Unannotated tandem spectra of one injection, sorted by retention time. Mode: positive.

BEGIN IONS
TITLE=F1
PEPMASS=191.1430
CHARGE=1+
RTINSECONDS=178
71.050 28
107.086 63
109.101 66
121.101 57
131.085 38
133.101 36
135.080 26
147.117 26
173.132 52
191.143 100
END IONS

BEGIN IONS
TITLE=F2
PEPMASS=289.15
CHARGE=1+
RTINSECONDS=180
94.065 12
195.091 100
196.095 24
289.152 21
END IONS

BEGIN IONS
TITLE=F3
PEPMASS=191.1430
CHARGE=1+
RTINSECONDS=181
71.050 23
105.963 20
107.086 50
109.101 86
121.101 43
131.085 41
133.101 32
135.080 66
173.132 59
191.143 100
END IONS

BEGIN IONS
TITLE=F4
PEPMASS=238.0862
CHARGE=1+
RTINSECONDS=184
55.935 2
81.070 2
109.065 2
179.070 4
192.080 8
210.091 17
211.094 2
220.075 49
221.078 5
238.086 100
END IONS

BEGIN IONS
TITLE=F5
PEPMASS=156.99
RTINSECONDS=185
53.940 7
74.938 24
78.997 11
92.948 8
97.008 29
106.992 63
115.964 73
125.002 100
126.955 9
133.974 16
END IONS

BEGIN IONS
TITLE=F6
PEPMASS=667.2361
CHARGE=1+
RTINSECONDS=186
54.938 5
78.957 6
90.034 6
205.047 35
425.118 36
440.142 100
441.149 11
453.154 7
667.232 8
END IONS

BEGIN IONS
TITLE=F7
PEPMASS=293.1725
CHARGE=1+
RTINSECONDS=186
67.055 7
79.054 7
81.070 13
93.070 8
95.086 9
107.085 7
114.091 7
135.117 7
275.202 8
293.170 100
END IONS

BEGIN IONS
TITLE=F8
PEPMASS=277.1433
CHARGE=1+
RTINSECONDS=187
85.065 100
91.055 42
129.070 33
131.086 36
143.085 36
157.065 44
171.116 33
199.112 72
217.122 58
277.142 42
END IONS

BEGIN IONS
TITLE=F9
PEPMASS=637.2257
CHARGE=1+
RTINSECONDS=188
63.967 99
114.091 9
153.141 6
196.955 6
363.021 6
425.119 30
440.143 100
441.146 11
637.222 7
END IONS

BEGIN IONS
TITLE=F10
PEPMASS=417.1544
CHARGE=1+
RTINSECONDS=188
114.091 30
131.049 5
163.075 5
167.070 100
168.073 5
173.059 17
181.049 64
191.070 31
205.086 4
233.082 4
END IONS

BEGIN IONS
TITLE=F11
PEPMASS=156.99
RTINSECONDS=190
53.940 6
74.938 22
78.997 10
92.948 8
97.008 30
106.992 63
115.964 76
125.002 100
126.955 8
133.974 19
END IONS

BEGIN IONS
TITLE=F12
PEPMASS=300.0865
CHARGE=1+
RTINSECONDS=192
213.091 10
240.065 11
241.072 32
242.081 22
256.060 75
257.067 19
271.083 63
272.088 16
285.062 18
300.086 100
END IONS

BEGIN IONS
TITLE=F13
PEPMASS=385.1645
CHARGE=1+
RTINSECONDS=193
310.119 100
311.123 11
339.123 7
354.146 36
355.150 5
END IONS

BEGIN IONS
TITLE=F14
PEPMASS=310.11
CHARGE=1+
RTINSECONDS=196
98.097 11
163.036 100
164.040 15
END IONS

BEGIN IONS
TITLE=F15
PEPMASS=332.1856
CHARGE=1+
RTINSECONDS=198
59.896 5
64.986 39
114.091 6
124.928 6
131.049 100
137.060 7
165.055 8
221.962 5
285.852 24
308.899 6
END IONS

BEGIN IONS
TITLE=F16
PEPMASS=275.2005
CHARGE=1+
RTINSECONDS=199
69.070 30
81.070 39
93.070 35
95.086 32
105.070 61
107.086 38
119.085 57
133.101 92
147.116 65
275.200 100
END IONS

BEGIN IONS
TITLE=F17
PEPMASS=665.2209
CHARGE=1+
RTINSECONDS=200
114.091 9
168.876 6
176.152 5
217.046 6
219.061 6
231.061 10
425.119 56
440.143 100
441.145 8
458.090 6
END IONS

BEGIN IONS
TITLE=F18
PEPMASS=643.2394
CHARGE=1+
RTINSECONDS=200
114.092 8
131.049 7
137.060 5
153.054 5
163.075 6
167.070 59
173.059 6
181.049 100
191.070 76
192.074 6
END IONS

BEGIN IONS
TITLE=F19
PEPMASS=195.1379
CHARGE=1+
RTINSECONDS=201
67.055 52
79.055 35
81.070 100
90.948 30
93.070 62
95.086 41
107.086 37
133.101 51
135.117 68
195.138 29
END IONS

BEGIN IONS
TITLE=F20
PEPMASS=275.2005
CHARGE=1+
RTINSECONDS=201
67.055 34
81.070 44
91.055 49
93.070 38
105.070 83
107.086 42
119.086 73
133.101 100
147.117 64
275.200 73
END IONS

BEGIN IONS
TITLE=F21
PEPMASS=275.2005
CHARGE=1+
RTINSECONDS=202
81.070 42
91.055 36
93.070 34
105.070 62
107.086 32
119.086 66
133.101 100
145.101 29
147.117 49
275.201 71
END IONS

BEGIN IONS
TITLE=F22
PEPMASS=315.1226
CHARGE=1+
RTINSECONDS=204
91.054 32
107.049 11
131.049 44
159.044 6
209.096 16
219.081 6
237.091 100
238.094 11
241.086 10
283.097 6
END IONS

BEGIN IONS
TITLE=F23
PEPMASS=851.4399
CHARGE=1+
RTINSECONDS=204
327.141 35
328.145 3
471.222 2
547.290 1
851.439 100
END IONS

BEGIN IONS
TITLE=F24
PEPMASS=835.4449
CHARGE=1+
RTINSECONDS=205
327.141 42
328.143 4
471.220 3
531.296 2
835.444 100
END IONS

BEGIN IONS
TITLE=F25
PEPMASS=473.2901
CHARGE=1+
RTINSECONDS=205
59.050 15
67.055 13
69.034 100
95.049 46
113.060 79
127.075 18
145.086 14
151.112 19
165.091 27
293.190 25
END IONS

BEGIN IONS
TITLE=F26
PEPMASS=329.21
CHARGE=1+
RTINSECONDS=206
107.086 33
119.086 27
145.101 26
151.112 64
157.101 28
165.091 100
193.122 24
251.179 25
293.190 85
311.200 76
END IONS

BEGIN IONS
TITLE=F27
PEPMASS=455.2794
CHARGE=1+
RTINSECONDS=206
59.050 11
67.055 10
69.034 100
85.065 6
95.049 43
113.060 81
127.075 11
145.086 11
293.190 19
311.200 7
END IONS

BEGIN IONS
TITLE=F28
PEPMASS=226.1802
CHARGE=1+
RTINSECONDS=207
69.070 35
81.070 64
83.086 73
95.086 57
97.101 50
107.086 39
121.101 45
163.148 54
180.174 100
226.180 34
END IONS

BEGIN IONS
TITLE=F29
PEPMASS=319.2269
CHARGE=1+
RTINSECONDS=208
121.101 21
135.117 64
147.080 33
149.096 29
161.096 26
179.107 21
249.184 24
257.190 32
301.216 27
319.225 100
END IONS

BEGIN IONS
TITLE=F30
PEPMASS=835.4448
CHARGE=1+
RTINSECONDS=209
327.141 38
411.028 2
591.459 2
793.669 2
835.443 100
END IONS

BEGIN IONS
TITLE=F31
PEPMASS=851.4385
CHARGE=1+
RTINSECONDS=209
97.065 2
327.141 38
471.219 4
547.290 3
646.662 2
807.419 3
851.438 100
END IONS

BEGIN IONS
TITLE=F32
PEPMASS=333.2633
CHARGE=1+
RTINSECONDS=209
191.070 100
205.049 30
220.073 12
221.080 17
225.032 22
251.046 12
253.025 11
279.041 12
287.023 14
315.018 25
END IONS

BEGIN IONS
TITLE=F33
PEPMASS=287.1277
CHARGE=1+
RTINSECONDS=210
103.054 5
131.049 85
132.052 4
173.059 100
174.063 4
272.067 9
END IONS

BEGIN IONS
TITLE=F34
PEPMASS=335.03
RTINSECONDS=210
191.070 55
192.074 13
205.049 20
220.073 9
221.080 13
225.030 4
227.029 3
289.020 12
317.014 16
335.026 100
END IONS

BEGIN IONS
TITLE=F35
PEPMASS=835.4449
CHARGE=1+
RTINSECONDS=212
327.141 38
328.143 2
677.358 2
835.444 100
END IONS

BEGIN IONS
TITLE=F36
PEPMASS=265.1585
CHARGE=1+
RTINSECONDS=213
181.101 39
197.096 57
205.101 24
209.096 100
221.132 71
223.112 47
223.147 40
237.091 31
247.148 92
265.159 29
END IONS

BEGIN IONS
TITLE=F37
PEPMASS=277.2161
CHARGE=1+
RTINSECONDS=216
67.055 68
79.055 52
81.070 68
93.070 100
95.086 59
107.086 81
121.101 57
135.117 56
149.132 42
277.216 76
END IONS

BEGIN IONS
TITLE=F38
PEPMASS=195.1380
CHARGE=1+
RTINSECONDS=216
55.935 32
67.055 44
81.070 100
93.070 65
95.086 40
107.086 37
118.925 48
133.101 48
135.117 68
159.117 34
END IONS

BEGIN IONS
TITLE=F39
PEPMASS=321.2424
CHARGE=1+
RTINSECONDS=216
81.070 45
83.049 65
95.086 57
107.086 63
109.101 66
121.101 58
135.117 39
147.116 48
161.132 49
321.242 100
END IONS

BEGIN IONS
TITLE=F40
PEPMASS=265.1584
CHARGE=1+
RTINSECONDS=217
181.101 44
197.096 63
205.101 24
209.096 97
221.132 70
223.112 49
223.147 42
232.124 21
247.148 100
265.159 27
END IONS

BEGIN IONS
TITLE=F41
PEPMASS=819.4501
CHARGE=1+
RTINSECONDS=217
327.141 50
328.144 4
471.222 2
819.449 100
END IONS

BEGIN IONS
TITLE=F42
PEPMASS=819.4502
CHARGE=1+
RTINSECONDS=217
327.141 88
328.144 21
819.449 100
END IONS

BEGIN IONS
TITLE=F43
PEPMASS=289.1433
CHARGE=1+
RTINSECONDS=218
91.055 24
95.049 6
97.065 8
105.070 100
106.073 5
113.060 5
129.070 5
133.065 11
139.075 6
175.075 54
END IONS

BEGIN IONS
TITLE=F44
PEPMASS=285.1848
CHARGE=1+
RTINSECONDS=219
95.086 17
107.086 18
121.065 18
131.049 47
147.080 44
171.080 100
197.096 32
199.111 18
267.174 31
285.185 46
END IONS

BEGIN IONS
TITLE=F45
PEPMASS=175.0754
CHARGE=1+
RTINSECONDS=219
69.034 5
91.055 100
92.058 5
97.029 12
105.070 70
119.086 5
129.070 32
147.080 8
175.075 39
END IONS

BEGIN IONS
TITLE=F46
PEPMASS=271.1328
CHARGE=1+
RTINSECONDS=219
91.055 27
95.050 5
97.065 11
105.070 100
123.044 10
139.075 11
175.075 17
227.106 6
253.122 20
271.133 8
END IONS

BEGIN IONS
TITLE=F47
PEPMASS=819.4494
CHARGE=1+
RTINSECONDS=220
70.014 3
114.092 4
298.822 3
327.140 38
333.163 4
603.918 4
819.448 100
END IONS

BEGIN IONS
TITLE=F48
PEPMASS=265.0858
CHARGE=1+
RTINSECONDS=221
91.055 66
115.054 6
131.049 9
159.044 8
181.101 4
191.085 4
209.096 26
219.080 12
237.091 100
238.094 12
END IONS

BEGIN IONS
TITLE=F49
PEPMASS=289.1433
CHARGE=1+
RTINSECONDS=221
91.055 23
95.049 5
97.065 8
105.070 100
106.074 5
113.060 5
133.065 11
139.075 7
175.075 51
176.078 5
END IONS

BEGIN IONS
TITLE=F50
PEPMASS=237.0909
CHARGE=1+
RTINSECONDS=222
91.055 100
92.058 5
115.054 10
131.049 11
159.044 7
191.086 5
209.096 25
213.923 5
219.081 12
237.091 77
END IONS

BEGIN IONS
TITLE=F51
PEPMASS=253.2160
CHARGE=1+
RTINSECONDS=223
55.055 35
67.055 32
69.070 100
81.070 65
83.086 70
95.086 72
97.102 52
109.101 38
121.101 35
135.117 41
END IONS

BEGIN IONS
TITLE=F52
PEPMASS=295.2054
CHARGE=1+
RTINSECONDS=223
81.070 41
85.065 67
93.070 25
107.086 32
157.101 53
211.148 35
221.132 41
225.163 23
277.194 36
295.206 100
END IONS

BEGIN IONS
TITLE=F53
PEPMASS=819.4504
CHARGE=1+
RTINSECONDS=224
153.968 2
189.205 2
327.141 45
328.148 3
706.289 2
819.450 100
END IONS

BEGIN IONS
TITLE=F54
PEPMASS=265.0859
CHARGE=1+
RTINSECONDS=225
91.055 68
115.054 7
131.049 10
159.044 8
181.101 4
191.085 4
209.096 26
219.080 13
237.091 100
238.094 13
END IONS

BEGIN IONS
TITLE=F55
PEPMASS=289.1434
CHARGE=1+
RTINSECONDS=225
91.055 27
95.050 6
97.065 7
105.070 100
106.073 6
113.060 6
129.070 5
133.065 13
139.075 6
175.075 55
END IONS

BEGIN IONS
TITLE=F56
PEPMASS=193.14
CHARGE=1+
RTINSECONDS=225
100.076 8
119.049 100
120.052 16
193.141 13
END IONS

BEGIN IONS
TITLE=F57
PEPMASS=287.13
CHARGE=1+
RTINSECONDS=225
95.049 4
103.054 4
131.049 89
132.052 18
173.060 100
174.063 7
END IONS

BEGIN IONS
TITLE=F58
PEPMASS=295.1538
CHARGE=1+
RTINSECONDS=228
69.070 100
79.054 42
91.055 36
93.070 35
97.029 56
97.065 39
121.065 42
189.127 39
199.112 41
217.122 65
END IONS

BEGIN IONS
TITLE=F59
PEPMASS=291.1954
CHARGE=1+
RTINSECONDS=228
81.070 21
105.070 24
107.086 22
109.065 22
111.081 28
135.080 27
151.075 100
189.127 27
207.138 69
291.195 28
END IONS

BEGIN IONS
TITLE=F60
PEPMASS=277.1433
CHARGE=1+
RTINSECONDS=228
93.070 42
95.086 41
107.086 51
121.101 42
159.080 51
171.117 42
199.111 79
203.070 77
217.122 100
277.143 99
END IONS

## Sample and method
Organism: Euphorbiaceae
Acquired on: Q-Exactive Plus
Preparation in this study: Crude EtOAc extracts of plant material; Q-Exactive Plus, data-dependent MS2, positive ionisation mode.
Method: Q-Exactive Plus, ddMS2, positive mode
Material: plant crude extract
Extract: ethyl acetate
Setting: New Caledonia
Project: New Caledonian Euphorbiaceae part1
Keywords: euphorbiaceae, new-caledonia
